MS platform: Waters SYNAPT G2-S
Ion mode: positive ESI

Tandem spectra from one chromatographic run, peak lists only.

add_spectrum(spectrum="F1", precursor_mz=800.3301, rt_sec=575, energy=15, peaks=[(794.770, 68), (792.668, 62), (789.070, 97), (788.163, 54), (780.060, 63), (779.977, 65), (765.882, 57), (706.361, 73), (693.196, 61), (681.906, 63), (671.474, 69), (655.955, 58), (621.148, 72), (143.074, 89), (136.076, 53), (129.102, 77), (120.080, 100), (84.080, 76)])

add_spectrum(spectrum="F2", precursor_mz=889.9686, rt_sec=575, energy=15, peaks=[(887.580, 74), (881.079, 100), (871.968, 52), (850.137, 41), (817.243, 95), (807.848, 39), (802.188, 42), (799.631, 33), (791.715, 32), (788.859, 52), (786.585, 58), (776.730, 46), (773.601, 38), (770.919, 32), (729.822, 33), (722.422, 33), (715.147, 37), (700.599, 66)])

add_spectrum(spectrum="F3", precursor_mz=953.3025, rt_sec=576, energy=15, peaks=[(947.826, 68), (947.563, 80), (942.061, 81), (940.754, 89), (931.665, 74), (903.972, 70), (901.909, 100), (900.780, 68), (899.404, 99), (889.898, 80), (884.342, 76), (857.809, 100), (849.596, 76), (825.824, 84), (790.527, 96), (762.875, 68), (671.643, 73), (129.100, 92)])

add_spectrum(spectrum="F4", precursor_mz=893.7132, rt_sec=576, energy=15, peaks=[(890.524, 53), (888.189, 58), (887.986, 76), (883.943, 58), (882.324, 64), (882.202, 61), (876.619, 66), (874.093, 81), (870.784, 68), (865.694, 80), (865.607, 70), (856.765, 87), (855.870, 100), (848.623, 66), (810.125, 63), (796.745, 63), (691.370, 55), (129.102, 66)])

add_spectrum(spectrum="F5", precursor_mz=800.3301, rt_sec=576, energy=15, peaks=[(798.056, 76), (788.612, 51), (770.402, 71), (766.054, 64), (745.740, 51), (722.878, 54), (721.244, 53), (720.359, 100), (718.008, 75), (699.356, 50), (698.371, 66), (697.767, 56), (697.365, 92), (691.339, 62), (542.281, 98), (138.091, 59), (129.102, 53), (86.097, 58)])

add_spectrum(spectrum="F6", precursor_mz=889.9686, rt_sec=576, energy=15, peaks=[(883.436, 94), (880.327, 100), (873.677, 48), (872.236, 60), (871.246, 51), (849.347, 46), (835.549, 56), (831.562, 62), (826.442, 45), (822.762, 59), (808.406, 54), (803.700, 51), (779.510, 48), (759.105, 46), (750.321, 51), (698.535, 53), (557.510, 61), (129.101, 74)])

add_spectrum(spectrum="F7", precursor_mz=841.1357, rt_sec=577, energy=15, peaks=[(838.912, 77), (834.780, 83), (831.492, 60), (829.632, 49), (828.126, 53), (827.810, 73), (820.456, 53), (798.426, 74), (781.928, 49), (744.768, 51), (735.656, 79), (725.018, 77), (642.169, 58), (569.683, 68), (327.368, 58), (217.133, 54), (129.102, 100), (86.096, 80)])

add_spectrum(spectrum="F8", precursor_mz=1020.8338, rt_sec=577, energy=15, peaks=[(1006.903, 67), (1002.523, 84), (1001.743, 69), (991.422, 76), (990.210, 72), (986.990, 86), (984.793, 69), (974.361, 71), (970.408, 73), (968.538, 93), (965.834, 70), (940.334, 72), (936.651, 68), (936.492, 100), (920.773, 71), (889.572, 72), (864.065, 83), (855.954, 86)])

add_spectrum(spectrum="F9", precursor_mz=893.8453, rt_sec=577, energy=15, peaks=[(891.893, 46), (888.330, 78), (887.421, 55), (884.931, 60), (882.955, 57), (877.471, 75), (875.873, 43), (857.520, 50), (857.393, 100), (834.054, 52), (829.597, 44), (817.175, 44), (802.209, 43), (800.292, 66), (798.575, 42), (694.642, 76), (129.103, 54), (84.080, 43)])

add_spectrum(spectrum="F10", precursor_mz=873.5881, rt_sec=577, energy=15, peaks=[(868.038, 80), (867.559, 75), (863.102, 48), (852.474, 72), (847.894, 72), (838.991, 64), (812.344, 82), (808.327, 53), (807.496, 100), (797.414, 56), (747.116, 74), (744.285, 84), (730.099, 64), (691.880, 50), (690.575, 47), (538.265, 66), (136.077, 47), (86.096, 53)])

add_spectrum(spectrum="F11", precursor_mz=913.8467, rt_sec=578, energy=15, peaks=[(911.207, 72), (907.892, 66), (906.033, 69), (905.962, 60), (904.536, 60), (896.986, 50), (890.526, 57), (885.048, 96), (879.955, 67), (875.372, 49), (847.569, 50), (844.718, 67), (805.410, 62), (803.138, 50), (792.012, 100), (778.255, 59), (712.036, 67), (129.104, 69)])

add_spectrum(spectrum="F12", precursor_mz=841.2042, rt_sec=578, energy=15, peaks=[(839.686, 56), (838.022, 73), (835.904, 81), (834.567, 55), (832.155, 67), (814.033, 63), (812.111, 80), (805.184, 71), (802.819, 63), (782.861, 59), (766.760, 75), (757.913, 63), (733.961, 85), (717.430, 73), (677.216, 100), (670.361, 62), (129.101, 78), (84.081, 73)])

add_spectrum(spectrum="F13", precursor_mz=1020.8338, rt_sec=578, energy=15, peaks=[(1018.794, 51), (1014.214, 62), (1012.995, 51), (1010.980, 88), (999.732, 53), (994.019, 58), (989.900, 51), (978.972, 56), (966.076, 53), (956.402, 52), (955.280, 55), (943.312, 51), (933.769, 97), (900.439, 73), (890.818, 59), (857.297, 50), (842.215, 100), (773.258, 61)])

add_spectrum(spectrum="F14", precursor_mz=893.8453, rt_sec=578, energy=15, peaks=[(892.253, 100), (891.398, 60), (890.009, 84), (886.044, 61), (883.780, 85), (881.092, 69), (874.962, 71), (870.720, 77), (867.426, 77), (867.108, 72), (849.687, 60), (840.479, 64), (832.016, 62), (815.803, 64), (810.371, 65), (803.255, 95), (120.081, 79), (86.097, 85)])

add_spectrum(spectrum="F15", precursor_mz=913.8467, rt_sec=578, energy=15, peaks=[(905.898, 50), (900.610, 42), (899.363, 41), (897.055, 40), (886.169, 41), (882.128, 68), (870.768, 80), (859.431, 39), (854.276, 60), (830.658, 43), (829.930, 39), (804.812, 96), (754.900, 60), (754.694, 42), (710.124, 62), (702.862, 100), (645.523, 39), (282.741, 69)])

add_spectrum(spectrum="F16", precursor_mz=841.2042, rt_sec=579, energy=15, peaks=[(838.661, 44), (836.433, 46), (832.716, 47), (830.678, 60), (829.257, 65), (825.403, 100), (814.405, 62), (794.122, 88), (780.862, 95), (771.635, 51), (770.027, 55), (740.252, 54), (705.372, 52), (705.188, 47), (627.695, 44), (137.070, 46), (129.102, 66), (120.077, 44)])

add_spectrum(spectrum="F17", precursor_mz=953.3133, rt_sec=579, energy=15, peaks=[(951.075, 55), (950.623, 52), (947.074, 53), (941.355, 62), (930.008, 100), (918.975, 81), (886.426, 77), (883.748, 71), (883.650, 58), (876.701, 62), (876.350, 62), (868.961, 76), (860.803, 82), (852.234, 92), (851.852, 59), (844.614, 63), (820.988, 84), (600.552, 61)])

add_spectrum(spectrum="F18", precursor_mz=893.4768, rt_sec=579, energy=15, peaks=[(891.873, 61), (889.890, 100), (889.084, 72), (882.434, 67), (881.263, 56), (879.743, 61), (878.896, 72), (873.376, 94), (869.384, 55), (856.663, 57), (854.560, 65), (850.951, 58), (849.953, 57), (846.296, 73), (836.449, 76), (814.919, 95), (803.639, 55), (738.349, 85)])

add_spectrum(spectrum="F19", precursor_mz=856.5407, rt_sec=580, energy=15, peaks=[(852.829, 15), (850.665, 16), (844.851, 16), (831.547, 33), (821.333, 20), (812.941, 38), (808.940, 17), (801.591, 22), (799.916, 17), (798.920, 15), (786.578, 15), (756.132, 30), (740.641, 19), (440.735, 19), (349.278, 100), (136.073, 24), (129.102, 25), (84.081, 19)])

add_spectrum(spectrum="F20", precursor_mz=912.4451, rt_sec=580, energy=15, peaks=[(906.440, 68), (901.671, 77), (892.124, 58), (891.660, 45), (889.705, 74), (878.939, 40), (875.399, 81), (875.035, 65), (873.380, 94), (840.790, 69), (829.213, 59), (828.552, 41), (820.595, 100), (802.554, 45), (799.550, 40), (796.574, 50), (728.554, 70), (623.343, 43)])

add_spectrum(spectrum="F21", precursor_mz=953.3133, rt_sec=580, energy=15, peaks=[(953.313, 39), (951.695, 48), (950.663, 41), (950.596, 40), (950.492, 61), (948.109, 50), (942.359, 100), (941.874, 45), (932.993, 42), (928.935, 44), (920.521, 48), (892.544, 51), (885.254, 44), (873.925, 47), (794.832, 50), (759.082, 43), (695.885, 48), (136.076, 47)])

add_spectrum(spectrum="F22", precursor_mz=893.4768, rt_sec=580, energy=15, peaks=[(891.927, 48), (891.764, 62), (891.516, 46), (890.459, 49), (889.709, 84), (883.039, 68), (871.694, 57), (865.290, 72), (861.351, 61), (842.368, 49), (814.922, 60), (755.004, 57), (717.432, 79), (703.219, 62), (702.851, 55), (623.281, 64), (129.103, 100), (120.080, 47)])

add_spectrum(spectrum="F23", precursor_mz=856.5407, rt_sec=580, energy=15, peaks=[(852.771, 96), (850.695, 61), (833.322, 69), (823.935, 77), (811.740, 100), (806.118, 67), (802.637, 56), (799.524, 56), (798.803, 78), (785.399, 45), (773.421, 88), (747.912, 57), (718.875, 48), (713.214, 44), (129.101, 65), (120.080, 51), (86.095, 55), (84.081, 47)])

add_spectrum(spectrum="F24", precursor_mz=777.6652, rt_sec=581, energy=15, peaks=[(759.218, 85), (743.399, 87), (737.883, 51), (712.519, 62), (708.132, 52), (641.358, 57), (637.602, 54), (623.794, 83), (621.671, 60), (597.567, 52), (556.745, 64), (472.740, 52), (183.149, 49), (130.065, 87), (129.102, 53), (120.080, 100), (110.072, 60), (84.080, 49)])

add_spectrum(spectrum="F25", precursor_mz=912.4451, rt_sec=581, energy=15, peaks=[(906.800, 20), (906.524, 23), (895.769, 19), (895.204, 23), (889.931, 24), (889.448, 26), (883.789, 18), (878.018, 21), (846.617, 23), (846.331, 28), (846.293, 18), (814.530, 34), (810.289, 37), (776.751, 24), (746.425, 28), (725.533, 26), (86.097, 23), (81.039, 100)])

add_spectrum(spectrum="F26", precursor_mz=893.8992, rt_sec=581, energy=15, peaks=[(887.845, 51), (883.821, 45), (877.968, 68), (874.093, 100), (871.588, 55), (869.347, 41), (858.750, 78), (854.337, 67), (822.356, 47), (810.149, 56), (808.946, 42), (793.545, 50), (777.280, 60), (769.469, 69), (758.884, 39), (329.666, 41), (90.950, 51), (83.012, 44)])

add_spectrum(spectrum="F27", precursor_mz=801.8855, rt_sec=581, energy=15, peaks=[(798.166, 67), (797.387, 61), (795.767, 69), (784.034, 74), (780.340, 52), (777.912, 82), (762.646, 72), (748.861, 73), (728.382, 75), (717.308, 56), (713.600, 50), (713.565, 84), (698.555, 100), (636.123, 90), (610.509, 70), (503.308, 57), (159.094, 54), (129.103, 96)])

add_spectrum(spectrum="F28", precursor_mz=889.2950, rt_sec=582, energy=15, peaks=[(886.574, 35), (885.126, 34), (875.457, 69), (858.145, 34), (856.330, 48), (854.707, 60), (833.952, 50), (822.000, 35), (814.751, 52), (774.056, 38), (763.766, 51), (759.258, 46), (754.261, 34), (750.935, 45), (719.244, 33), (582.616, 44), (141.104, 32), (86.016, 100)])

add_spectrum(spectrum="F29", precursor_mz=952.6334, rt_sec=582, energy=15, peaks=[(951.085, 68), (950.824, 60), (950.140, 100), (949.283, 39), (949.134, 62), (943.324, 50), (941.422, 39), (930.782, 42), (921.552, 61), (918.119, 50), (912.674, 54), (901.907, 64), (884.759, 75), (875.608, 36), (856.073, 39), (793.352, 53), (785.889, 48), (234.024, 89)])

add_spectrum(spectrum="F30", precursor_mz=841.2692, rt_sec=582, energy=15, peaks=[(836.188, 100), (835.368, 41), (829.320, 58), (826.396, 46), (825.108, 62), (822.518, 44), (819.004, 42), (817.992, 47), (799.869, 38), (765.181, 52), (741.770, 39), (735.353, 37), (717.435, 41), (712.048, 51), (696.353, 80), (297.208, 55), (129.101, 53), (120.081, 39)])

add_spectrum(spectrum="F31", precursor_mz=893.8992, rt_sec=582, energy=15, peaks=[(891.538, 70), (889.516, 55), (889.236, 60), (888.330, 74), (886.298, 66), (881.884, 56), (878.552, 79), (868.474, 64), (868.384, 58), (868.300, 55), (864.436, 54), (855.780, 57), (840.650, 91), (824.983, 65), (815.711, 89), (774.847, 78), (701.305, 100), (86.096, 62)])

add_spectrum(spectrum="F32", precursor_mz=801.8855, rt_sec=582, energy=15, peaks=[(796.467, 100), (791.788, 43), (776.778, 42), (770.561, 38), (769.209, 38), (753.391, 86), (741.536, 51), (717.421, 41), (711.149, 80), (693.720, 49), (649.746, 57), (625.693, 47), (615.038, 39), (601.812, 82), (584.702, 76), (175.016, 55), (129.102, 48), (110.071, 38)])

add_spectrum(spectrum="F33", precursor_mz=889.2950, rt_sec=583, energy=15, peaks=[(880.444, 100), (877.020, 53), (875.288, 80), (852.197, 74), (844.926, 51), (843.060, 57), (840.427, 51), (825.624, 62), (802.959, 77), (783.819, 55), (778.621, 57), (766.590, 51), (765.564, 63), (764.766, 66), (743.508, 51), (710.340, 53), (694.086, 62), (129.101, 53)])

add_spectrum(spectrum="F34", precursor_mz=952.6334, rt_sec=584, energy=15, peaks=[(952.625, 91), (951.054, 41), (949.612, 57), (946.657, 39), (946.481, 49), (941.906, 40), (940.605, 41), (931.561, 57), (930.349, 43), (871.624, 40), (844.245, 40), (843.023, 38), (824.502, 44), (794.157, 44), (790.797, 64), (769.553, 43), (764.524, 38), (725.027, 100)])

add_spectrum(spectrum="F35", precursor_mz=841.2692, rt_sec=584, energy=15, peaks=[(834.786, 43), (827.301, 89), (827.005, 49), (823.712, 70), (820.826, 76), (792.403, 64), (786.440, 44), (785.691, 58), (783.783, 69), (757.808, 94), (722.930, 63), (701.102, 52), (699.392, 43), (676.005, 44), (136.076, 45), (120.080, 43), (110.071, 43), (84.080, 100)])

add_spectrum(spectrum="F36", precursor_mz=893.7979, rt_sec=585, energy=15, peaks=[(888.827, 85), (887.915, 82), (887.829, 45), (883.322, 37), (874.170, 61), (861.164, 40), (857.251, 88), (853.314, 79), (852.803, 64), (848.145, 52), (843.310, 43), (833.468, 96), (808.790, 50), (807.671, 69), (805.589, 50), (772.166, 63), (770.089, 100), (64.914, 37)])

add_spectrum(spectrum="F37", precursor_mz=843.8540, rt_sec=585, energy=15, peaks=[(834.160, 58), (825.032, 34), (811.782, 53), (811.394, 53), (807.294, 41), (803.677, 27), (794.615, 46), (790.397, 34), (723.368, 40), (686.538, 28), (679.779, 33), (678.987, 29), (665.352, 33), (624.034, 24), (252.898, 100), (203.163, 26), (129.101, 34), (120.079, 31)])

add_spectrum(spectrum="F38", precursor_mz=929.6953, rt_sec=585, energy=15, peaks=[(919.492, 18), (908.492, 62), (904.326, 24), (899.941, 18), (895.043, 25), (874.612, 23), (843.027, 34), (834.299, 36), (831.133, 100), (828.420, 23), (823.966, 38), (814.170, 17), (809.666, 46), (742.375, 21), (737.499, 33), (673.181, 17), (514.302, 25), (120.083, 18)])

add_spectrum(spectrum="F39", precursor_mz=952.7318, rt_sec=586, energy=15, peaks=[(950.724, 46), (950.192, 26), (949.084, 62), (946.738, 28), (946.489, 48), (943.312, 34), (938.888, 32), (938.513, 39), (933.212, 32), (923.946, 31), (922.077, 100), (891.721, 41), (884.760, 28), (872.473, 30), (851.787, 46), (831.073, 33), (779.701, 41), (765.159, 91)])

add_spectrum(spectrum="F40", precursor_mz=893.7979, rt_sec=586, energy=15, peaks=[(893.804, 59), (885.922, 58), (884.461, 56), (883.734, 59), (882.026, 53), (881.436, 58), (880.975, 55), (870.801, 60), (861.870, 64), (859.709, 59), (844.074, 60), (834.180, 54), (823.920, 89), (782.595, 88), (774.479, 67), (602.518, 74), (122.830, 100), (120.080, 62)])

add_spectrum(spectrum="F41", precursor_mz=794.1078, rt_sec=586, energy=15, peaks=[(790.010, 100), (788.655, 43), (785.368, 59), (782.553, 47), (780.006, 93), (775.848, 62), (768.148, 71), (764.771, 45), (754.135, 57), (732.929, 52), (727.403, 70), (699.717, 53), (683.012, 42), (677.365, 58), (664.862, 73), (648.081, 53), (570.237, 48), (86.095, 65)])

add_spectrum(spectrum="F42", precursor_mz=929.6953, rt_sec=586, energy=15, peaks=[(916.619, 97), (906.488, 62), (899.939, 71), (891.424, 49), (887.238, 81), (873.631, 55), (873.037, 75), (870.024, 72), (856.697, 55), (856.456, 50), (842.093, 60), (833.958, 84), (739.395, 61), (738.956, 60), (722.384, 52), (643.026, 46), (358.976, 100), (129.102, 58)])

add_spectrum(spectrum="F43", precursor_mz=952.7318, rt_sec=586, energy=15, peaks=[(950.691, 37), (949.178, 90), (943.954, 35), (941.755, 39), (941.532, 44), (941.238, 100), (940.480, 37), (928.808, 31), (926.422, 39), (887.394, 35), (858.649, 54), (838.885, 33), (835.840, 44), (804.367, 60), (791.577, 48), (780.764, 44), (735.038, 68), (86.097, 31)])

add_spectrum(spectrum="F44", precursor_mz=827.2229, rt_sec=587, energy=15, peaks=[(823.928, 38), (819.708, 45), (817.554, 23), (814.364, 27), (812.273, 40), (809.973, 50), (794.392, 23), (787.637, 24), (749.517, 43), (744.473, 25), (717.543, 30), (361.984, 31), (103.849, 35), (97.051, 24), (79.900, 100), (60.892, 26), (53.032, 34), (52.948, 26)])

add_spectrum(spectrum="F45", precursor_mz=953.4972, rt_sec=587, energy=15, peaks=[(953.504, 99), (951.109, 56), (951.001, 62), (949.563, 73), (949.431, 60), (949.221, 78), (946.886, 53), (946.490, 53), (934.478, 60), (912.175, 80), (912.091, 54), (906.682, 65), (854.966, 54), (849.395, 100), (843.264, 52), (781.373, 71), (743.529, 57), (655.009, 60)])

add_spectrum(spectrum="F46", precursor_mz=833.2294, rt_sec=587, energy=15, peaks=[(819.943, 48), (812.419, 78), (806.834, 46), (806.418, 59), (799.439, 64), (793.406, 100), (790.043, 49), (760.690, 75), (697.845, 56), (694.929, 49), (691.424, 57), (636.704, 96), (636.322, 72), (627.367, 55), (626.835, 56), (163.915, 98), (136.075, 51), (120.081, 59)])

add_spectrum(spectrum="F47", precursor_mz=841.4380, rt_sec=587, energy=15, peaks=[(838.434, 79), (837.378, 100), (833.466, 73), (832.892, 77), (831.425, 73), (815.705, 86), (809.328, 73), (806.381, 65), (803.832, 89), (802.406, 65), (765.009, 67), (756.529, 90), (700.725, 66), (667.333, 70), (520.293, 75), (496.226, 100), (478.237, 70), (84.080, 69)])

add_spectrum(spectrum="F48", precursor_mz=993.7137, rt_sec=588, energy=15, peaks=[(991.409, 52), (982.183, 68), (951.795, 88), (943.881, 41), (940.942, 82), (939.906, 100), (912.264, 42), (891.121, 52), (884.917, 42), (849.787, 45), (838.988, 85), (807.405, 47), (807.017, 68), (794.998, 53), (746.221, 51), (697.245, 42), (696.204, 55), (415.713, 43)])

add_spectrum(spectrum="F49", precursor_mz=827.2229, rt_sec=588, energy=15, peaks=[(809.683, 32), (807.418, 30), (802.903, 34), (792.219, 32), (788.943, 41), (781.583, 31), (754.904, 38), (699.879, 50), (694.383, 38), (673.089, 29), (654.196, 36), (623.144, 34), (532.095, 28), (434.723, 33), (310.013, 100), (136.077, 29), (129.102, 31), (70.066, 34)])

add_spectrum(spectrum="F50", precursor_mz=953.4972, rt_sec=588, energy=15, peaks=[(953.497, 75), (950.318, 52), (948.770, 62), (947.532, 91), (941.253, 66), (936.645, 100), (924.375, 51), (923.440, 53), (911.724, 56), (897.482, 58), (896.878, 100), (880.762, 54), (846.646, 46), (820.755, 68), (820.578, 48), (799.447, 64), (798.418, 50), (213.214, 47)])

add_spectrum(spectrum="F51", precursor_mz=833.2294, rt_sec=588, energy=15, peaks=[(830.645, 38), (810.938, 54), (810.879, 73), (804.216, 60), (795.718, 62), (792.686, 59), (789.427, 63), (789.270, 54), (746.772, 38), (744.124, 39), (741.387, 38), (732.339, 58), (729.391, 38), (699.564, 41), (680.075, 100), (664.046, 49), (615.453, 44), (136.074, 44)])

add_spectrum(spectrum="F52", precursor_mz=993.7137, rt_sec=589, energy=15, peaks=[(981.726, 67), (968.143, 67), (962.821, 63), (923.719, 55), (919.996, 66), (916.389, 53), (911.550, 94), (910.076, 53), (892.814, 67), (881.377, 100), (860.937, 62), (843.002, 62), (811.958, 78), (810.084, 60), (786.485, 53), (758.804, 72), (742.214, 50), (729.655, 50)])

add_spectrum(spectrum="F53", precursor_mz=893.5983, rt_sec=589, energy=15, peaks=[(885.614, 38), (884.363, 30), (873.969, 43), (864.249, 72), (862.282, 32), (857.116, 31), (853.177, 40), (849.867, 44), (841.047, 45), (839.541, 87), (833.314, 45), (830.950, 42), (821.386, 41), (818.154, 75), (812.930, 100), (794.746, 37), (762.524, 29), (64.912, 36)])

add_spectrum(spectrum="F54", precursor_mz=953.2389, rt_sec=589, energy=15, peaks=[(950.494, 81), (950.461, 47), (947.900, 87), (945.715, 46), (942.007, 52), (938.264, 60), (919.227, 67), (914.154, 58), (912.942, 58), (908.433, 60), (885.169, 78), (854.866, 87), (849.290, 100), (835.272, 64), (824.488, 66), (812.526, 49), (734.500, 52), (660.166, 46)])

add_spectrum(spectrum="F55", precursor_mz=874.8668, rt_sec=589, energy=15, peaks=[(872.504, 52), (870.052, 100), (868.177, 48), (864.127, 57), (856.730, 41), (856.280, 77), (855.428, 49), (836.472, 80), (815.225, 47), (772.265, 61), (749.251, 54), (698.539, 86), (698.003, 77), (677.635, 50), (596.072, 68), (286.780, 61), (136.075, 53), (84.080, 49)])

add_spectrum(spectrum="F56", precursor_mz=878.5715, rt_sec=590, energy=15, peaks=[(872.725, 46), (861.152, 40), (855.729, 69), (832.273, 63), (831.429, 49), (813.416, 40), (807.810, 54), (807.327, 45), (755.023, 47), (718.301, 43), (717.035, 70), (712.051, 53), (690.068, 52), (514.190, 54), (347.791, 100), (267.151, 93), (120.082, 56), (86.095, 63)])

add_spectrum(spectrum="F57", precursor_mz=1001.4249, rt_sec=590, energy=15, peaks=[(998.132, 86), (996.622, 57), (989.884, 42), (988.092, 47), (982.750, 73), (971.334, 77), (945.628, 100), (918.273, 43), (898.237, 47), (894.290, 51), (866.698, 40), (859.950, 43), (841.445, 40), (813.410, 39), (791.438, 60), (656.462, 71), (408.922, 83), (195.791, 59)])

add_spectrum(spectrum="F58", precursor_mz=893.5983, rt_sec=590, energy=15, peaks=[(892.074, 40), (891.137, 66), (889.928, 37), (889.256, 48), (888.294, 36), (887.650, 39), (885.731, 51), (883.981, 56), (878.611, 48), (874.777, 44), (862.789, 41), (862.642, 100), (862.468, 41), (834.596, 58), (832.721, 53), (825.701, 55), (717.430, 39), (129.101, 91)])

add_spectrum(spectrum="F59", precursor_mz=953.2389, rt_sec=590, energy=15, peaks=[(951.526, 59), (949.577, 38), (946.409, 41), (946.281, 81), (945.252, 40), (944.859, 39), (943.907, 52), (942.942, 65), (933.127, 40), (914.039, 66), (905.934, 46), (891.486, 50), (887.791, 42), (865.417, 100), (843.405, 45), (807.418, 50), (789.151, 39), (129.102, 49)])

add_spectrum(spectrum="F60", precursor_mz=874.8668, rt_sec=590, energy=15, peaks=[(862.986, 55), (829.817, 43), (824.102, 35), (823.784, 44), (819.404, 37), (816.166, 34), (799.699, 53), (784.352, 49), (773.067, 59), (752.725, 35), (752.202, 33), (733.722, 36), (718.136, 42), (711.875, 35), (710.715, 100), (661.107, 33), (632.837, 35), (516.276, 32)])

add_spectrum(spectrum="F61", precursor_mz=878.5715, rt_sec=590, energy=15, peaks=[(861.826, 30), (846.146, 34), (829.446, 39), (805.781, 100), (800.780, 30), (800.512, 31), (796.517, 35), (782.757, 52), (774.404, 38), (772.424, 34), (756.877, 52), (738.909, 30), (714.965, 32), (713.626, 38), (681.906, 45), (625.682, 35), (533.803, 50), (84.080, 31)])

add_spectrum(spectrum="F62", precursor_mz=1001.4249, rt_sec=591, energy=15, peaks=[(998.494, 76), (988.241, 100), (988.032, 50), (982.533, 48), (978.175, 50), (934.501, 46), (926.921, 51), (922.849, 44), (915.942, 50), (909.572, 67), (902.474, 77), (850.851, 44), (845.753, 54), (843.891, 91), (824.549, 64), (798.261, 43), (766.683, 96), (763.418, 84)])

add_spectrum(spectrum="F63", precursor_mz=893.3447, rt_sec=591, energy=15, peaks=[(883.019, 28), (882.340, 52), (878.149, 32), (876.380, 38), (872.644, 64), (857.142, 41), (854.783, 39), (852.637, 27), (847.160, 76), (828.904, 60), (796.561, 33), (790.065, 34), (787.477, 100), (778.512, 68), (768.095, 39), (138.169, 45), (79.912, 39), (66.064, 33)])

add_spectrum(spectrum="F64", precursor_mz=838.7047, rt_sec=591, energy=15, peaks=[(837.134, 43), (836.296, 61), (830.226, 100), (830.049, 86), (826.842, 45), (809.746, 41), (808.841, 54), (807.703, 64), (797.296, 52), (779.542, 97), (774.453, 47), (762.030, 41), (742.768, 45), (730.723, 43), (693.374, 66), (610.872, 48), (129.103, 48), (84.081, 45)])

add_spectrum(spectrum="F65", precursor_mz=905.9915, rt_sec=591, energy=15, peaks=[(905.990, 85), (902.296, 57), (891.822, 72), (891.668, 92), (867.786, 53), (866.188, 52), (860.848, 100), (853.307, 60), (846.115, 54), (840.821, 58), (839.069, 89), (824.731, 76), (786.808, 69), (778.907, 58), (777.999, 68), (766.249, 53), (746.435, 58), (720.655, 87)])

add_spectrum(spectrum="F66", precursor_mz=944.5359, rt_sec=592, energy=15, peaks=[(940.679, 58), (940.372, 100), (940.211, 58), (923.695, 86), (917.963, 87), (909.273, 68), (882.675, 60), (868.550, 93), (864.562, 63), (830.498, 64), (801.412, 55), (790.823, 71), (789.394, 71), (760.377, 76), (749.940, 59), (733.355, 81), (648.908, 72), (467.792, 99)])

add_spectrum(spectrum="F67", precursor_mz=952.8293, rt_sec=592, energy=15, peaks=[(950.227, 37), (949.414, 35), (948.163, 47), (946.974, 40), (944.806, 72), (933.977, 38), (926.990, 41), (921.460, 36), (907.174, 40), (901.514, 41), (896.532, 81), (884.267, 100), (875.573, 44), (858.139, 58), (850.531, 47), (830.659, 40), (827.017, 37), (815.368, 38)])

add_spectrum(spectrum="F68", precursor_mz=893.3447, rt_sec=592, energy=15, peaks=[(891.723, 49), (891.648, 84), (890.694, 40), (889.896, 29), (885.157, 100), (881.942, 31), (871.594, 37), (869.307, 28), (866.205, 37), (866.015, 33), (837.883, 59), (822.671, 35), (819.974, 31), (817.922, 33), (785.415, 31), (727.103, 25), (499.246, 33), (129.101, 25)])

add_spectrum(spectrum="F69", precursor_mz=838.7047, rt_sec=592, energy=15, peaks=[(833.157, 33), (830.173, 32), (824.990, 30), (822.128, 46), (815.111, 73), (811.088, 45), (809.400, 39), (799.518, 43), (799.396, 34), (789.195, 56), (788.096, 31), (778.952, 40), (760.261, 30), (738.108, 53), (703.996, 34), (699.934, 100), (658.104, 51), (129.101, 38)])

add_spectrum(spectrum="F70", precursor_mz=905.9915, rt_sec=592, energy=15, peaks=[(904.242, 54), (903.953, 45), (881.010, 45), (878.267, 90), (875.798, 54), (861.462, 93), (841.480, 46), (830.925, 100), (791.570, 46), (763.422, 74), (741.596, 57), (729.510, 71), (727.344, 45), (708.187, 92), (642.385, 53), (480.912, 47), (183.149, 44), (120.081, 48)])

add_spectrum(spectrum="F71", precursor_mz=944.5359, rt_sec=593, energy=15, peaks=[(942.504, 35), (939.998, 39), (935.034, 100), (934.550, 42), (922.222, 35), (897.326, 37), (895.719, 45), (894.783, 33), (891.085, 100), (869.827, 41), (840.315, 81), (807.318, 39), (792.952, 31), (790.921, 30), (788.912, 36), (768.109, 52), (724.477, 51), (271.733, 31)])

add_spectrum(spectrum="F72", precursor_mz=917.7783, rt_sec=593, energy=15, peaks=[(910.554, 33), (904.131, 88), (900.212, 45), (881.664, 70), (881.002, 83), (876.724, 41), (868.055, 53), (867.854, 30), (861.928, 36), (860.529, 46), (860.004, 39), (852.283, 38), (841.379, 100), (839.427, 51), (822.261, 74), (818.148, 63), (805.556, 78), (762.104, 42)])

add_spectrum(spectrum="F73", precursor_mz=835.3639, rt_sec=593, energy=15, peaks=[(823.934, 71), (823.276, 36), (822.948, 67), (821.840, 67), (813.116, 98), (803.868, 39), (791.241, 46), (789.170, 42), (782.606, 78), (776.320, 100), (764.931, 64), (753.301, 63), (747.975, 43), (674.762, 43), (672.572, 35), (543.807, 37), (480.208, 34), (136.075, 55)])

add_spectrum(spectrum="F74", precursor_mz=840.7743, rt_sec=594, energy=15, peaks=[(835.537, 45), (833.870, 30), (827.388, 67), (817.204, 31), (814.249, 50), (809.763, 40), (799.287, 50), (796.677, 61), (770.116, 33), (756.873, 38), (749.172, 45), (746.395, 31), (743.465, 63), (717.423, 34), (322.007, 100), (209.172, 40), (130.062, 30), (129.103, 41)])
